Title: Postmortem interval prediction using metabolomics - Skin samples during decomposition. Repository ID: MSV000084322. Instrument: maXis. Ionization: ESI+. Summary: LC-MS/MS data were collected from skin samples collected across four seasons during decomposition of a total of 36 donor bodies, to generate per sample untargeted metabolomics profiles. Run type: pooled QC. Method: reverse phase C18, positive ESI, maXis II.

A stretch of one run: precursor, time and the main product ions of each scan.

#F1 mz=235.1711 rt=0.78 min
mz,intensity
235.1687,100
230.9848,3
203.9381,8
194.9492,10
193.0830,7
184.9097,9
169.1241,14

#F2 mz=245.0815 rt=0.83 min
mz,intensity
235.0828,9
221.0492,14
216.9313,5
216.2696,3
205.0736,3
205.0314,8
204.0275,8
204.0016,16
203.0328,100
202.1707,8
171.1414,6
163.0231,9
139.0660,7

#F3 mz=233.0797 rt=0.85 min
mz,intensity
223.0012,71
217.0434,76
209.9891,84
197.1180,49
179.1100,100
155.0696,87
133.0145,96
110.8729,36

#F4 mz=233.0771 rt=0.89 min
mz,intensity
215.1259,100
202.0527,94
179.1114,90
178.0520,35

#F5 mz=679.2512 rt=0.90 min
mz,intensity
677.3585,2
581.7093,3
370.1541,2
367.1652,5
367.1386,4
366.1354,20
365.1382,100
365.0355,3
357.4301,2
338.1087,13
337.1018,65
337.0481,3
337.0237,4
334.8653,3
315.1300,2
237.7625,4
198.8635,3

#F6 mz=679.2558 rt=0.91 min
mz,intensity
636.0873,2
456.9190,2
418.0355,3
397.1925,2
367.1298,6
366.1342,23
365.1357,100
365.0767,10
365.0293,2
364.9713,3
364.0461,2
363.1728,2
355.1008,3
339.1215,4
339.0724,2
338.1043,18
338.0546,3
338.0302,4
337.1931,2
337.1001,58
337.0319,4
336.9689,3
222.2559,2
163.0861,3

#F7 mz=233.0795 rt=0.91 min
mz,intensity
233.0765,100
208.9887,14

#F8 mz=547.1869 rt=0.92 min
mz,intensity
513.2809,4
455.1476,6
453.9360,8
389.2007,3
338.1121,29
338.0260,5
337.1035,100
337.0274,6
322.9885,2
235.0852,3
233.0815,15
227.8324,2

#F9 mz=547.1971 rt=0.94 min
mz,intensity
505.5726,4
472.7864,5
407.0711,10
338.1138,38
338.0746,3
337.1068,100
317.9019,3
236.1924,8
233.0859,15
233.0556,12
184.9366,10

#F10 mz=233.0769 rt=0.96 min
mz,intensity
233.0753,100
217.0801,8
160.0321,4

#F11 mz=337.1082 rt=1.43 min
mz,intensity
337.1039,100
334.2382,7
113.0618,3

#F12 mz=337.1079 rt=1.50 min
mz,intensity
331.2200,88
271.0572,100

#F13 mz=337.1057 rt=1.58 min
mz,intensity
337.1042,100
332.3867,7

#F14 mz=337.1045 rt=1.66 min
mz,intensity
337.1086,100
287.2068,4

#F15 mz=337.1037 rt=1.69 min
mz,intensity
337.1023,100
334.3269,2
229.2577,2
140.9344,2

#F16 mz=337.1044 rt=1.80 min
mz,intensity
337.1081,100
264.2707,2

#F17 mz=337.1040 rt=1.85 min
mz,intensity
337.1016,100
296.7480,3
205.9535,2
184.9193,2
162.9744,7
133.1765,2

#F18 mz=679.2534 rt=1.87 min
mz,intensity
394.0902,3
374.1276,3
367.1227,6
366.1413,36
366.0690,8
365.1422,100
365.0159,6
338.7511,3
338.1190,10
337.9146,3
337.1050,48
337.0585,28
243.1045,7
196.8361,4

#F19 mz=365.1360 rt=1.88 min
mz,intensity
296.9833,100

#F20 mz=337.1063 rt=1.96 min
mz,intensity
337.3121,2
337.1074,100
337.0572,23
337.0168,7

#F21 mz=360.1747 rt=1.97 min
mz,intensity
314.2173,13
299.1469,7
164.0796,10
163.0770,100
163.0529,44
106.0286,15
105.0350,20
95.8776,4

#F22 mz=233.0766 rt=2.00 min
mz,intensity
179.1021,100

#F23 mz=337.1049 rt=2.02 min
mz,intensity
337.1019,100
171.1413,7

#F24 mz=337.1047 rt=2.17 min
mz,intensity
337.1058,100
331.1894,3

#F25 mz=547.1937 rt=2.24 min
mz,intensity
469.3117,6
407.0436,8
348.4134,3
339.1121,8
338.3403,3
338.1086,14
338.0515,5
337.8283,3
337.1088,100
337.0822,45
336.9946,8
331.2150,8
311.7952,9
249.0569,10
233.0710,13

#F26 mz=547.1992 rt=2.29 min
mz,intensity
514.1907,7
340.1303,5
338.0995,16
338.0533,5
337.1091,100
337.0588,9
233.0738,11
188.9115,8
163.0764,5

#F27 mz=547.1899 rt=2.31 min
mz,intensity
505.3736,4
409.0500,5
340.1914,2
338.9277,2
338.0970,10
337.1019,100
335.1873,4
334.3049,3
246.9844,6
233.9689,5
233.0802,17

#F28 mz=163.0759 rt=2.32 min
mz,intensity
163.0746,100
105.0367,33

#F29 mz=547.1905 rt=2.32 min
mz,intensity
471.0452,5
404.0932,2
360.2675,20
340.3385,4
339.1119,5
339.0597,13
338.0990,48
338.0605,8
338.0323,8
337.1000,100
337.0552,14
337.0154,6
233.0712,27

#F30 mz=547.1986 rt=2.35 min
mz,intensity
545.1188,7
367.1477,11
338.1126,31
338.0845,17
337.1083,100
337.0236,6
336.9945,8
258.0813,6
254.9696,3
233.0854,18
